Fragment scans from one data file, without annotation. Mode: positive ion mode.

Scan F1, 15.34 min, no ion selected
191.0; 36,
234.9; 100,
235.1; 92,
274.8; 47,
275.1; 51,
297.3; 23,
319.0; 15,
340.8; 32,
341.1; 38,
380.7; 17

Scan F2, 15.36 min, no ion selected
190.9; 19,
191.2; 19,
212.9; 21,
234.8; 100,
235.1; 69,
274.8; 45,
275.1; 62,
340.7; 38,
340.9; 47,
341.1; 55

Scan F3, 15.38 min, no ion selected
191.0; 19,
202.8; 15,
209.1; 17,
213.0; 17,
235.0; 100,
274.9; 54,
340.8; 34,
380.5; 24,
380.9; 19,
381.1; 29

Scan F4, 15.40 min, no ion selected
234.6; 38,
234.9; 46,
235.1; 52,
235.3; 31,
274.7; 29,
275.1; 100,
297.0; 10,
297.3; 16,
340.6; 22,
341.0; 33

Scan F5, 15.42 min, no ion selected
190.9; 10,
234.7; 100,
235.2; 13,
274.6; 11,
274.8; 14,
275.0; 20,
275.2; 11,
340.7; 16,
341.0; 17,
381.0; 11

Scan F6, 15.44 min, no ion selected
190.8; 10,
209.2; 13,
234.8; 87,
235.1; 100,
274.8; 34,
275.0; 34,
340.8; 73,
341.1; 34,
381.1; 23,
413.9; 23

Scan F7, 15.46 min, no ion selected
190.9; 4,
208.8; 3,
234.7; 16,
235.1; 100,
274.8; 9,
275.1; 9,
296.7; 6,
340.7; 8,
340.9; 8,
341.2; 5

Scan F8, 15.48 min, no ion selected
234.7; 75,
235.0; 100,
274.6; 47,
275.0; 69,
296.9; 25,
318.7; 25,
340.3; 78,
340.6; 83,
380.8; 19,
381.0; 24

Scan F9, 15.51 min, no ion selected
190.9; 26,
234.6; 47,
234.9; 100,
235.2; 55,
274.8; 87,
275.1; 58,
340.5; 27,
340.9; 66,
341.3; 24,
381.1; 37

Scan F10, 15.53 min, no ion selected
234.7; 100,
234.9; 53,
235.4; 29,
269.0; 12,
274.8; 25,
275.0; 41,
318.8; 10,
340.6; 24,
341.0; 35,
380.8; 16

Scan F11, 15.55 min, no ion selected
190.9; 19,
209.1; 18,
234.9; 100,
274.8; 61,
275.0; 69,
318.9; 18,
340.8; 53,
341.0; 72,
380.4; 14,
380.9; 29

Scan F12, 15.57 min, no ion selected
191.0; 25,
208.9; 26,
213.0; 65,
234.5; 74,
234.9; 100,
235.2; 89,
274.9; 77,
340.8; 67,
380.8; 35,
381.1; 26

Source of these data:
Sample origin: Homo sapiens
Instrument: ABI Sciex 5500 QTrap
Time: 24 h
Material: breast cancer cells
Method: HILIC, ZIC-HILIC, triple-quadrupole precursor ion scan m/z 85
Strain: BT-474
Dose: 0 nM
Treatment: vehicle control (untreated)
Medium: RPMI-1640 with 10% dialyzed FBS
Dataset: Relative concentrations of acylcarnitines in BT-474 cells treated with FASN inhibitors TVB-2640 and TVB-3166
